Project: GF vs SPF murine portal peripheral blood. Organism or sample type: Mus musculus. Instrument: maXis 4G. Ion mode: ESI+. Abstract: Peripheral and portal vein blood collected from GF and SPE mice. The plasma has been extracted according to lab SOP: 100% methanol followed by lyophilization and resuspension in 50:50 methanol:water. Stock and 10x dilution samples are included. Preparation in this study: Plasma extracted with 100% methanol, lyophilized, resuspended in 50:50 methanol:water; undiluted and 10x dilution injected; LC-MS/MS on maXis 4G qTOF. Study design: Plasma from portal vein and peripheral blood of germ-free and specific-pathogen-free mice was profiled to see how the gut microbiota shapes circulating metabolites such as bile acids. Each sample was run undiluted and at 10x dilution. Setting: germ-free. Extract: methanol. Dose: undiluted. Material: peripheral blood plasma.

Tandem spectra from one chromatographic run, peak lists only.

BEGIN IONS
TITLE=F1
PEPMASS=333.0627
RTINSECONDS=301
86.0947 5
111.0192 5
123.0482 6
135.0169 5
149.0633 8
157.0872 5
159.0885 5
166.9778 9
169.9600 5
177.9627 5
187.1453 5
188.0674 5
195.7675 9
196.0908 6
203.0048 6
207.0487 6
212.9809 5
216.1025 6
222.9882 5
224.0546 5
233.0720 10
240.1127 5
262.1215 5
270.8860 5
281.0867 5
285.9440 6
315.1357 5
333.0622 100
END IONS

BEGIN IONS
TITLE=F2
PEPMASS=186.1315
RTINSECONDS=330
75.0272 11
81.0708 4
82.0660 3
83.0879 3
84.9617 4
89.0430 7
94.0371 3
103.0550 3
107.0540 3
117.9328 3
121.0723 3
127.0954 31
128.9541 3
135.0215 3
143.9960 3
144.0640 3
145.1043 26
146.1055 3
147.1078 3
153.9500 4
161.9079 4
163.0054 3
163.1154 100
164.1114 6
170.0941 3
181.1239 37
181.9540 7
186.1314 12
END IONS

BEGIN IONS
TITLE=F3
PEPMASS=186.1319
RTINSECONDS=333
75.0258 8
77.0051 4
93.0334 4
103.0589 3
107.0528 4
117.0746 5
118.0718 3
127.0756 6
127.0950 16
128.0972 5
129.0456 2
135.9431 5
141.9604 5
145.1058 28
145.9337 4
146.9710 3
148.9934 3
153.0698 3
156.9371 3
161.1089 3
163.1151 100
164.1160 11
165.1126 3
181.0149 3
181.1279 32
181.9490 2
183.0844 2
186.1318 29
END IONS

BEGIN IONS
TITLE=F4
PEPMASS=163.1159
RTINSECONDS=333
75.0261 47
84.9609 48
85.1001 59
86.0099 33
89.0607 48
98.9763 59
101.0332 48
105.0062 56
105.0358 60
114.9468 38
116.9696 63
117.0766 42
118.9693 66
124.1191 30
128.0515 100
130.9896 30
131.0553 74
133.0374 71
137.0573 75
140.0598 52
140.8916 49
146.0236 38
149.0677 59
151.0650 19
159.9584 47
160.0699 66
END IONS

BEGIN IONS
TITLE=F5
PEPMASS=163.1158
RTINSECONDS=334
75.0254 17
86.0023 27
95.0118 32
98.9892 20
107.0702 14
113.9376 22
114.0346 34
119.0453 46
120.0760 24
128.0552 30
128.0966 24
134.9802 21
137.0574 100
138.0571 41
139.9780 20
140.0414 30
148.0856 18
159.2029 18
END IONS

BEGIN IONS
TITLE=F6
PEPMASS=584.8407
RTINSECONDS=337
89.0574 19
133.0849 100
135.0778 15
153.0729 16
177.1112 39
247.1195 20
250.1344 15
276.1621 15
278.0390 17
296.9711 20
320.0953 17
327.2025 20
360.9720 16
373.0621 16
379.1313 18
380.1867 16
393.2149 18
444.4841 17
469.3035 24
496.8455 15
513.2809 15
525.2888 17
528.5150 22
529.7496 18
530.2261 27
531.2410 15
559.2874 19
566.2377 35
END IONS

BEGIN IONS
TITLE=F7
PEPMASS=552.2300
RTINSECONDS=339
115.9601 5
133.0876 3
133.9703 3
138.0221 3
148.0023 6
279.0580 3
310.2485 3
337.1214 3
338.2644 5
340.2147 3
349.1216 4
365.1530 3
423.6866 4
486.9963 3
495.2791 10
498.1955 4
516.1937 4
520.9946 3
525.9955 3
526.9913 8
533.2774 3
534.2216 13
535.2288 3
536.2761 4
536.5519 3
539.7745 4
542.0411 3
552.2306 100
END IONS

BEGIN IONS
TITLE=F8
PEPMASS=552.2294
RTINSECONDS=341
107.0844 4
133.0900 5
204.9681 7
205.9802 3
248.0273 5
251.0732 3
264.0227 4
267.0428 5
292.0550 4
363.1978 4
372.1971 4
446.1637 6
464.2803 4
482.2066 7
498.1847 4
500.2143 100
501.2173 13
502.2163 9
503.2598 3
518.2252 63
519.2235 8
523.2383 3
526.2583 4
528.4846 3
536.2346 57
537.2416 15
538.2412 4
552.2327 5
END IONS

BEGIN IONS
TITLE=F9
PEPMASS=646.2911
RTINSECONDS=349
124.0828 3
157.0240 3
162.9251 4
175.0959 4
190.1633 3
199.0194 4
275.0580 3
277.0868 4
356.0827 3
374.2001 3
457.6587 5
482.1943 3
500.2124 10
501.2170 6
502.2219 5
504.2108 3
512.2387 4
518.2298 7
522.2295 4
536.2375 21
537.2322 7
554.2456 100
555.2478 34
556.2510 3
557.2559 5
572.2496 7
619.1940 3
644.0146 6
END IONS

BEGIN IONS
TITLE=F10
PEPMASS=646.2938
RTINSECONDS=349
133.0868 8
177.8848 5
210.9938 6
219.9957 5
248.0219 5
361.4307 5
428.5081 6
497.7889 8
500.2068 16
501.2240 7
518.2208 9
536.2247 10
538.2296 6
552.7613 5
554.2471 100
555.2438 26
556.2532 10
561.2679 5
565.8746 5
572.2560 12
573.2735 7
587.7809 5
602.4183 6
611.2273 7
629.5247 6
634.9612 5
638.9291 5
644.0173 6
END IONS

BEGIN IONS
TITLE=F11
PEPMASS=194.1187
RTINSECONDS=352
98.9896 11
107.9607 21
109.1056 10
118.9979 11
119.9444 11
120.9946 12
134.9958 14
135.0448 56
138.0672 15
139.0347 11
139.1145 7
141.9719 9
147.0247 12
151.9494 17
152.9398 9
153.9560 11
162.0537 11
166.0863 8
166.8624 10
170.9699 19
171.9617 39
173.0847 6
177.0066 9
177.0583 11
185.0266 12
189.0421 11
190.0590 10
194.1170 100
END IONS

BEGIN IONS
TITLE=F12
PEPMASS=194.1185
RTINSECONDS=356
97.0258 18
98.0578 14
109.9627 9
131.9724 13
135.0436 69
140.0359 16
146.9985 15
148.9889 13
150.0656 11
151.0126 6
151.9485 26
164.1980 10
167.0977 17
169.9648 7
169.9876 14
175.0111 16
176.0907 17
179.1075 9
182.0881 5
186.9739 14
194.1213 100
END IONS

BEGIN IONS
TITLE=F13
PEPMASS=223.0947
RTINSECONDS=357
101.9516 6
117.9588 3
123.0879 5
136.9299 4
139.0073 8
141.9581 5
142.9810 3
148.9277 4
157.0011 4
157.0170 4
164.9849 11
165.0942 6
169.0190 3
179.0793 5
182.0126 7
182.9986 12
186.9955 5
191.0048 5
193.0258 6
198.9902 5
201.0090 30
201.9703 6
206.9683 4
207.0360 7
211.0382 6
212.1228 7
219.0192 16
223.0949 100
END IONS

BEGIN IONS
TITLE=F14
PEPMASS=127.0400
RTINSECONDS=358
84.9398 8
84.9616 44
93.0237 9
99.0446 100
109.0997 7
116.9693 7
127.0370 30
END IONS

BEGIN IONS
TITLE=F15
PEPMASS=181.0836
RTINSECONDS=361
89.9405 18
97.9689 58
102.9504 15
110.9575 16
112.9670 11
113.9635 32
115.0086 10
122.0351 21
123.0434 25
123.0837 44
130.9987 8
137.0585 12
138.9324 8
139.9253 17
140.0325 7
140.9584 13
141.9190 10
141.9602 79
142.9822 17
152.0557 22
152.9536 10
158.0004 10
159.9713 38
164.9857 8
167.0210 16
170.9663 12
177.0099 14
181.0853 100
END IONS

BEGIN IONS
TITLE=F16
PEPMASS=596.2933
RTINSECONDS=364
153.0231 9
157.0176 7
163.9699 8
173.9532 10
233.0361 7
266.0682 9
381.3123 9
392.9895 7
423.4270 7
425.0722 8
431.2857 8
432.2555 8
440.9960 9
500.1879 7
528.2397 13
530.2542 15
540.2526 8
558.2606 22
558.5060 7
559.2540 9
560.2765 27
563.2595 11
576.2619 10
577.2748 10
578.2814 42
579.2693 8
594.2757 100
596.2909 96
END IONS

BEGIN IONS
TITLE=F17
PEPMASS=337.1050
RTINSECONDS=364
98.0678 10
105.0310 9
138.0651 9
139.0067 21
140.0730 9
147.9818 10
157.1087 11
160.1179 10
181.9818 9
185.0082 10
191.0301 12
199.1019 13
199.9540 10
205.0138 10
239.0845 13
255.0251 13
265.2188 17
283.0707 9
284.2055 10
302.2278 10
304.9888 11
306.3430 10
318.1614 11
327.8669 9
332.0811 11
335.1854 14
335.2316 10
337.1049 100
END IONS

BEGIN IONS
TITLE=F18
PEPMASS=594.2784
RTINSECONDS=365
83.0204 13
103.9770 12
179.0715 12
265.1902 14
279.1031 14
281.0981 15
315.0252 13
327.2110 12
340.7686 14
397.2491 17
398.9547 13
437.2635 14
448.2194 18
477.3125 13
496.9922 17
554.2419 13
555.0576 15
555.2370 19
558.2578 39
559.2521 23
560.2604 20
566.5320 15
573.2422 21
576.2809 16
577.2952 14
578.2859 22
584.9561 14
594.2786 100
END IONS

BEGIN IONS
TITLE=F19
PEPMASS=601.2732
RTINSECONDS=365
133.1033 29
164.1016 35
195.0911 29
207.0637 26
210.0824 27
295.0952 33
299.0036 28
364.1413 32
379.1807 26
401.2206 27
405.0712 29
407.4361 26
424.0290 29
428.4247 40
438.0949 30
463.0543 32
468.4195 30
476.5168 27
512.1840 46
519.2322 34
522.1592 28
533.9943 29
557.2264 28
564.2008 33
564.2742 34
565.4534 30
571.9481 28
601.2798 100
END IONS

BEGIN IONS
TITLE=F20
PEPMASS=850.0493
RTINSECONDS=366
86.0947 6
167.9406 7
176.9827 5
232.9247 5
236.9618 6
245.9324 7
255.1218 5
309.0009 5
311.0057 5
340.9174 5
359.9465 8
360.9498 7
411.9386 6
471.1708 5
519.4482 5
524.0089 5
586.2845 5
588.1014 6
668.9637 8
675.9854 16
693.9866 5
694.4561 5
708.9208 5
720.1576 10
739.5951 5
807.9989 100
809.0121 25
850.0496 25
END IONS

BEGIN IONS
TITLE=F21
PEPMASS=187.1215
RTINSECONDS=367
79.0284 12
84.0434 8
85.0644 8
89.9390 9
111.0808 8
115.9784 10
117.9350 8
118.9447 8
119.9944 8
127.0958 15
128.9505 21
144.9145 8
145.9341 28
146.9625 21
149.9643 8
155.9588 8
158.0496 10
163.1174 48
164.1162 15
164.9478 9
164.9851 8
165.0751 9
167.0217 8
169.1232 12
181.1261 10
181.9520 31
184.0351 9
187.1222 100
END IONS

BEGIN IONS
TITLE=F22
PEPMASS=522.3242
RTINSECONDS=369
105.0691 28
119.0842 17
144.9939 21
145.0970 17
196.9163 21
199.1497 26
213.0156 17
217.9934 18
253.1084 20
266.1748 19
271.2080 24
282.8728 18
293.0505 24
349.0065 20
391.1282 29
403.1815 19
407.1765 18
439.7900 17
442.1996 18
461.9143 18
498.4934 78
499.4905 17
503.0255 19
504.3231 37
507.4942 100
516.5000 39
520.3207 19
522.3218 100
END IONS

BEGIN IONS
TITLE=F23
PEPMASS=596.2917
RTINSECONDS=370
177.0166 19
185.0614 18
197.0406 17
200.0967 16
222.1481 23
233.1690 18
306.9258 16
307.0496 16
313.9545 18
329.1237 18
372.2008 17
433.2426 20
440.8816 17
442.9867 17
452.1765 19
455.2675 17
463.3680 16
475.1270 18
481.4649 25
484.0662 17
560.2844 24
579.3977 16
580.7535 18
581.3088 21
593.3628 22
594.2849 27
594.6755 18
596.2990 100
END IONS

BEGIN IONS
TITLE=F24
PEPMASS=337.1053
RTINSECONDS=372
84.9595 10
98.9877 12
99.0816 13
128.0072 15
131.0031 21
138.1164 14
141.0520 10
144.9916 14
146.9812 13
152.8912 13
163.9711 12
181.1022 10
193.0027 12
202.9948 16
261.1135 12
275.1146 13
275.9279 12
284.0435 16
284.0700 15
291.1276 12
295.0809 12
297.1023 11
298.1111 14
299.1146 16
301.0878 12
327.0401 16
335.2247 18
337.1034 100
END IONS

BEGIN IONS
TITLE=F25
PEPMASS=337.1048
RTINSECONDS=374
111.0795 36
115.9595 20
123.0794 15
133.0608 18
155.1021 15
162.1374 16
181.0899 14
183.0125 16
184.9938 12
192.8505 16
195.0179 17
198.1504 14
204.8465 15
211.8870 19
231.0468 13
248.1618 19
250.9259 19
251.1312 19
253.9329 16
262.0999 15
285.1790 13
286.1019 13
294.8055 19
295.2004 20
304.1143 14
313.9358 13
335.1843 34
337.1031 100
END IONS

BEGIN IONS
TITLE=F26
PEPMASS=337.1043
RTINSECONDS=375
92.0594 11
98.9742 13
122.0809 13
131.0013 21
149.0259 11
153.0547 16
158.9564 10
167.0373 22
167.0952 13
175.0323 14
177.9839 11
182.9802 11
191.0435 17
197.9258 13
211.9958 11
218.9479 17
234.0227 11
243.8933 17
244.0636 12
247.0056 14
247.9043 11
258.1559 12
283.9225 11
287.0681 11
294.9583 11
295.1988 11
307.1007 23
337.1054 100
END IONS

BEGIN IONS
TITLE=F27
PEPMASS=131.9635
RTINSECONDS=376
84.0153 15
86.0950 19
90.9027 4
114.0643 11
117.9345 8
119.0226 20
121.9672 100
122.9685 14
131.9648 26
END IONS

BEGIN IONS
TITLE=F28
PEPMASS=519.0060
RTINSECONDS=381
83.0846 13
136.0087 14
148.0057 40
156.0150 19
157.1039 17
175.1503 14
215.0614 12
227.1077 15
257.0027 14
308.0406 13
337.2482 16
368.9987 13
371.9721 12
388.9451 14
395.1594 15
417.3371 13
438.1342 16
451.5029 13
463.2719 23
464.2823 64
465.2926 16
474.8498 13
484.7920 14
486.2602 39
498.4929 100
498.9955 27
507.4949 47
508.4942 13
END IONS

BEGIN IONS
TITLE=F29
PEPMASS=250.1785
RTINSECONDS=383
99.9876 11
109.0679 8
143.0021 8
153.0219 12
166.9405 14
171.1225 13
178.9955 7
179.0416 14
184.9851 8
187.0255 4
191.0047 15
209.9808 8
215.0362 9
219.8562 13
220.2590 11
224.1239 16
233.0152 12
238.9834 10
250.1772 100
END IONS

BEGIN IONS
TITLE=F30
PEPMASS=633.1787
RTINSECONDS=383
80.0537 20
123.0412 22
253.0051 21
258.1410 20
286.8637 19
310.0992 17
379.7455 18
409.1725 23
411.2189 19
441.0423 21
459.1224 18
472.1535 17
473.0935 18
474.5786 17
485.1301 17
505.0799 18
507.1059 21
509.3301 21
513.1099 18
517.1417 32
518.1364 27
532.1497 18
538.2490 22
545.1667 25
546.1511 34
559.7700 19
630.2419 20
633.1802 100
END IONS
